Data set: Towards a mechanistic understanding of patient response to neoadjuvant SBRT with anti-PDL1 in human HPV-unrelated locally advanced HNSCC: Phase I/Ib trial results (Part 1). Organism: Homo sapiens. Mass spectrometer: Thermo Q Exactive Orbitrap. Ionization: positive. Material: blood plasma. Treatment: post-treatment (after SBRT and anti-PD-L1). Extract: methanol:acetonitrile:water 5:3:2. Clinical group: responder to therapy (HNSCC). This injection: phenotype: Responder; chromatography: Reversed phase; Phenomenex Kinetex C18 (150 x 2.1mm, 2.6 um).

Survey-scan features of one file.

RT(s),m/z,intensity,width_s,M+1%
111,444.317,9.3e4,2,-
111,84.067,8.3e4,2,-
111,89.507,1.9e5,7,-
111,137.132,1.8e5,3,-
111,185.059,1.7e5,3,-
111,99.045,1.5e5,4,-
111,75.056,1.5e5,9,-
111,283.263,1.0e5,5,-
111,115.075,9.2e4,3,-
111,117.066,7.8e4,9,-
111,169.122,2.8e5,3,-
111,80.050,2.3e5,6,-
111,146.117,2.0e5,2,-
111,96.081,1.9e5,2,-
111,464.191,1.3e5,2,-
111,133.101,1.2e5,3,-
111,114.055,1.2e5,6,-
111,171.102,1.2e5,4,-
111,135.080,1.0e5,4,-
111,103.051,1.0e5,8,-
111,378.240,9.8e4,3,-
111,216.907,9.3e4,2,-
111,703.213,8.0e4,5,-
112,503.215,3.1e5,2,-
112,239.146,2.7e5,2,-
112,151.112,2.5e5,3,-
112,328.061,2.4e5,3,-
112,124.076,2.1e5,3,-
112,632.806,1.6e5,4,-
112,188.092,1.2e5,2,-
112,82.066,1.2e5,4,-
112,312.111,1.2e5,3,-
112,702.212,1.1e5,7,-
112,152.071,9.5e4,4,-
112,168.123,6.6e4,2,-
112,177.073,2.6e5,3,-
112,190.071,2.4e5,26,-
112,252.112,2.1e5,2,-
112,227.128,2.1e5,2,-
112,268.104,2.0e5,21,-
112,186.221,2.0e5,2,-
112,464.130,1.7e5,6,-
112,277.102,1.7e5,3,-
112,398.326,1.6e5,2,-
112,373.097,1.3e5,8,-
112,224.011,1.1e5,8,-
112,184.133,9.9e4,2,-
112,315.134,9.8e4,3,-
112,465.128,9.7e4,6,-
112,371.110,3.2e5,2,-
112,122.547,2.3e5,4,-
112,146.060,2.0e5,4,-
112,124.087,1.6e5,12,-
112,332.080,1.4e5,3,-
112,136.076,1.1e5,6,-
112,198.149,1.1e5,2,-
112,127.112,1.1e5,5,-
112,227.164,1.1e5,4,-
112,90.092,1.0e5,6,-
112,380.256,1.0e5,4,-
112,89.060,9.5e4,6,-
112,181.122,9.1e4,7,-
112,195.993,8.7e4,6,-
112,299.061,8.0e4,3,-
112,135.117,8.0e4,5,-
112,323.034,6.8e4,2,-
113,112.018,2.7e5,9,-
113,330.084,2.5e5,4,-
113,371.326,1.8e5,4,-
113,184.985,1.7e5,7,-
113,302.232,1.6e5,3,-
113,199.169,1.6e5,3,-
113,110.522,1.6e5,6,-
113,630.192,1.6e5,7,40
113,209.117,1.3e5,4,-
113,148.003,1.3e5,1,-
113,118.065,1.2e5,5,-
113,112.076,9.6e4,5,-
113,557.174,7.2e4,5,-
113,239.127,6.4e4,2,-
113,88.113,6.0e4,6,-
113,208.073,2.1e5,2,-
113,345.227,1.9e5,3,-
113,140.011,1.7e5,2,-
113,327.216,1.7e5,4,-
113,326.209,1.5e5,1,-
113,98.985,1.5e5,3,-
113,115.087,1.3e5,2,-
113,115.039,1.0e5,8,-
113,87.045,9.3e4,5,-
113,204.087,9.0e4,5,-
113,287.149,8.7e4,4,-
113,90.508,8.6e4,6,-
113,123.041,7.8e4,3,-
113,166.086,7.0e4,9,-
113,131.053,5.5e4,3,-
113,602.353,1.1e5,2,-
113,247.154,8.9e4,2,-
113,367.209,8.1e4,2,-
113,242.011,8.0e4,3,-
113,208.039,5.9e4,6,-
113,167.999,5.8e4,6,-
114,229.143,2.5e5,2,-
114,196.017,2.0e5,8,-
114,225.112,1.5e5,5,-
114,207.101,1.2e5,2,-
114,274.183,1.0e5,2,-
114,309.227,1.0e5,3,-
114,519.138,8.7e4,4,-
114,174.149,7.3e4,3,-
114,151.035,6.4e4,2,-
114,338.060,5.7e4,2,-
114,313.162,2.7e5,2,-
114,336.063,2.6e5,2,-
114,139.988,2.3e5,4,-
114,156.991,2.1e5,9,-
114,132.531,2.0e5,8,-
114,522.355,1.3e5,10,-
114,109.023,1.3e5,3,-
114,107.071,1.1e5,3,-
114,139.112,1.1e5,5,-
114,83.487,1.1e5,3,-
114,181.014,1.1e5,6,-
114,118.123,1.1e5,8,-
114,130.533,1.0e5,4,-
114,582.207,9.8e4,5,-
114,213.983,9.4e4,3,-
114,226.012,9.3e4,6,-
114,791.560,8.6e4,5,-
114,186.981,7.9e4,6,-
114,172.956,7.0e4,2,-
114,212.164,6.4e4,2,-
114,230.175,6.2e4,1,-
114,205.086,5.4e4,5,-
114,122.072,5.3e4,6,-
114,518.324,5.0e4,3,-
114,336.238,2.8e5,2,20
115,82.638,1.5e5,2,-
115,83.487,1.5e5,3,-
115,391.196,2.9e5,2,21
115,223.988,1.6e5,10,-
115,220.583,1.2e5,2,-
115,155.047,1.1e5,1,-
115,790.558,1.0e5,8,-
115,121.101,7.2e4,6,-
115,299.079,6.4e4,4,-
115,122.097,6.4e4,4,-
115,138.995,5.5e4,5,-
115,656.225,4.7e4,6,-
115,213.185,4.5e4,4,-
115,322.077,4.1e4,4,-
115,144.982,3.2e5,11,-
115,738.390,2.9e5,2,-
115,328.248,2.9e5,2,-
115,291.180,2.8e5,4,25
115,142.123,2.6e5,3,-
115,102.067,2.5e5,12,-
115,307.201,1.8e5,1,-
115,468.308,1.7e5,2,-
115,412.290,1.7e5,1,-
115,129.127,1.7e5,1,-
115,363.219,1.7e5,3,-
115,417.105,1.6e5,2,-
115,225.160,1.4e5,1,-
115,405.149,1.3e5,2,-
115,219.159,1.3e5,2,-
115,765.327,1.3e5,1,-
115,95.061,1.2e5,6,-
115,456.317,1.2e5,2,-
115,500.343,1.0e5,1,-
115,759.635,1.0e5,7,-
115,223.133,9.0e4,4,-
115,357.278,8.7e4,3,-
115,410.103,8.1e4,2,-
115,786.657,8.0e4,6,-
115,240.180,7.3e4,7,-
115,171.138,7.1e4,8,-
115,149.060,6.9e4,4,-
115,111.117,6.5e4,1,-
115,95.086,6.2e4,6,-
115,545.343,6.0e4,7,-
115,81.018,5.2e4,6,-
115,368.264,4.8e4,2,-
115,583.207,4.5e4,5,-
115,263.185,4.2e4,2,-
115,128.062,3.7e4,4,-
116,198.017,5.2e4,7,-
116,689.558,2.1e5,9,44
116,372.201,2.0e5,2,-
116,813.682,1.9e5,8,56
116,785.584,1.8e5,10,-
116,340.248,1.6e5,2,-
116,198.149,1.0e5,2,-
116,580.360,7.7e4,7,-
116,812.671,7.5e4,8,-
116,650.402,6.4e4,7,-
116,115.076,6.1e4,7,-
116,200.164,5.8e4,3,-
116,325.164,5.7e4,3,-
116,70.066,5.5e4,4,-
116,746.496,5.2e4,5,-
116,300.199,4.9e4,2,-
116,179.143,4.4e4,5,-
116,135.080,4.1e4,3,-
116,153.127,4.0e4,3,-
116,593.157,3.9e4,6,-
116,152.071,3.4e4,6,-
117,244.191,2.7e5,2,-
117,749.587,2.3e5,11,-
117,81.045,2.2e5,12,-
117,622.407,1.8e5,10,-
117,544.340,1.6e5,5,-
117,756.552,1.6e5,11,54
117,812.615,1.5e5,10,-
117,785.652,1.5e5,7,-
117,111.519,1.5e5,12,-
117,520.339,1.4e5,9,29
117,105.043,1.3e5,7,-
117,736.575,1.2e5,13,-
117,706.537,1.2e5,7,38
117,594.376,1.1e5,9,-
117,807.573,1.0e5,13,-
117,110.522,9.9e4,3,-
117,608.392,8.4e4,9,-
117,199.133,7.5e4,4,-
117,226.216,7.4e4,3,-
117,125.000,7.4e4,7,-
117,150.128,7.3e4,6,-
117,480.308,7.0e4,4,-
117,132.035,5.8e4,5,-
117,745.556,5.5e4,6,-
117,172.956,5.2e4,3,-
117,173.201,5.0e4,5,-
117,158.154,4.8e4,6,-
117,172.133,4.5e4,3,-
117,111.092,4.0e4,8,-
117,111.081,3.4e4,5,-
117,675.543,3.1e5,10,38
117,721.556,2.6e5,13,24
117,773.587,2.5e5,13,-
117,731.605,1.6e5,9,55
117,496.339,1.3e5,10,-
117,392.227,1.2e5,2,-
117,541.225,1.1e5,2,-
117,650.438,1.1e5,7,-
117,145.170,8.9e4,8,-
117,456.332,8.0e4,2,-
117,664.454,7.4e4,5,-
117,757.621,6.9e4,5,-
117,602.410,6.2e4,2,-
117,330.264,6.0e4,2,-
117,678.469,5.7e4,10,-
117,787.663,5.6e4,5,-
117,725.556,4.6e4,5,-
117,255.159,4.6e4,5,-
117,165.127,4.6e4,5,-
117,134.118,4.5e4,3,-
117,718.464,4.0e4,7,-
117,196.126,3.5e4,5,-
117,393.206,1.3e5,2,-
117,297.090,9.3e4,3,-
117,255.206,9.2e4,3,-
117,558.385,7.6e4,2,-
117,768.551,7.1e4,9,-
117,514.358,6.2e4,2,-
117,816.573,5.4e4,8,-
117,375.201,5.2e4,2,-
117,183.138,4.4e4,3,-
118,239.118,2.5e5,3,20
118,457.183,1.7e5,2,-
118,129.091,1.0e5,2,-
118,256.190,1.0e5,2,-
118,275.149,9.0e4,2,-
118,177.091,8.0e4,3,-
118,83.487,6.1e4,4,-
118,154.123,5.5e4,3,-
118,279.232,4.7e4,3,-
118,85.029,4.3e4,2,-
118,205.122,4.2e4,4,-
118,257.174,1.2e5,4,-
118,470.332,9.1e4,2,-
118,429.072,8.3e4,3,-
118,750.590,7.4e4,8,-
118,426.306,7.2e4,3,-
118,133.101,5.9e4,6,-
118,366.264,5.3e4,3,-
118,168.065,3.0e4,2,-
118,264.268,2.2e5,2,17
118,811.667,1.7e5,7,-
118,702.562,1.6e5,10,-
118,302.214,1.5e5,2,-
118,275.185,1.4e5,2,-
118,744.553,1.1e5,7,-
118,386.290,6.6e4,3,-
118,181.086,6.3e4,3,-
118,227.200,5.6e4,6,-
118,333.263,5.5e4,2,-
118,301.285,4.5e4,1,-
118,264.180,4.0e4,3,-
118,676.417,3.6e4,2,-
118,332.206,3.0e4,3,-
119,780.553,2.4e5,11,58
119,223.096,9.7e4,3,-
119,193.122,8.8e4,3,-
119,240.232,8.2e4,5,-
119,134.060,5.0e4,6,-
119,277.201,3.8e4,3,-
119,96.045,3.1e4,3,-
119,806.570,2.3e5,11,-
119,809.587,2.1e5,10,33
119,502.292,1.8e5,4,23
119,788.544,9.6e4,7,-
119,227.164,6.2e4,3,-
119,546.353,5.9e4,11,-
119,754.535,5.2e4,7,-
119,209.153,4.6e4,3,-
119,805.554,4.2e4,8,-
119,272.258,3.5e4,1,-
119,595.379,3.3e4,5,-
119,732.482,3.3e4,5,-
119,665.457,2.5e4,5,-
119,412.305,5.1e4,2,-
119,217.122,4.1e4,4,-
120,547.274,3.1e5,2,31
120,156.138,2.2e5,2,-
120,277.128,1.5e5,2,-
120,214.180,1.0e5,3,-
120,322.186,7.3e4,2,-
120,203.091,5.6e4,2,-
120,585.230,5.2e4,1,-
120,185.117,4.8e4,2,-
120,636.423,4.7e4,7,-
120,157.050,3.9e4,2,-
120,494.296,3.7e4,1,-
120,167.154,3.2e4,2,-
120,157.122,3.2e4,2,-
120,140.071,2.9e4,4,-
120,704.448,2.8e4,4,-
120,808.584,3.2e5,13,-
120,583.254,1.3e5,2,41
120,343.285,1.2e5,5,-
120,103.132,7.0e4,3,-
120,348.274,6.3e4,1,-
120,376.305,4.7e4,1,-
120,572.400,4.5e4,2,-
120,85.029,3.5e4,2,-
120,242.284,3.4e4,2,-
120,434.303,3.1e4,2,-
120,221.153,3.1e4,5,-
120,731.540,2.9e4,7,-
120,118.050,2.6e4,2,-
120,129.066,2.3e4,2,-
120,204.087,2.0e4,6,-
120,295.226,3.0e5,2,19
120,420.259,3.0e5,1,20
120,403.232,2.9e5,2,18
120,586.358,1.0e5,4,30
120,356.279,9.8e4,2,-
120,353.229,7.6e4,2,-
120,247.096,5.8e4,7,-
120,163.112,5.7e4,2,-
120,425.214,5.2e4,1,-
120,385.222,4.7e4,2,-
120,357.279,4.7e4,2,-
120,528.374,4.5e4,2,-
120,327.216,4.3e4,4,-
120,277.216,3.9e4,4,-
120,423.288,3.5e4,1,-
120,484.347,3.5e4,1,-
120,408.084,3.5e4,4,-
120,155.143,3.3e4,7,-
120,789.546,3.1e4,4,-
120,223.169,2.9e4,1,-
120,214.122,2.9e4,2,-
120,388.305,2.7e4,2,-
120,185.165,2.5e4,1,-
120,153.127,1.9e4,3,-
121,447.258,2.2e5,2,-
121,469.240,1.2e5,1,-
121,492.316,1.1e5,2,-
121,163.075,5.0e4,3,-
121,190.050,2.4e4,2,-
122,622.343,2.3e5,2,42
122,230.248,1.2e5,3,-
122,627.298,6.5e4,2,-
122,214.253,2.7e4,2,-
122,547.356,2.2e4,5,-
122,620.364,2.6e5,2,40
122,526.293,2.3e5,3,36
122,146.980,1.4e5,16,-
122,83.082,1.1e5,5,-
122,229.180,3.8e4,2,-
122,770.566,3.7e4,8,-
122,830.557,2.6e4,4,-
122,703.214,2.0e4,2,-
122,815.692,2.0e4,4,-
122,83.075,1.7e4,3,-
122,426.321,1.4e5,2,20
122,264.090,1.1e5,3,-
122,373.273,9.8e4,2,22
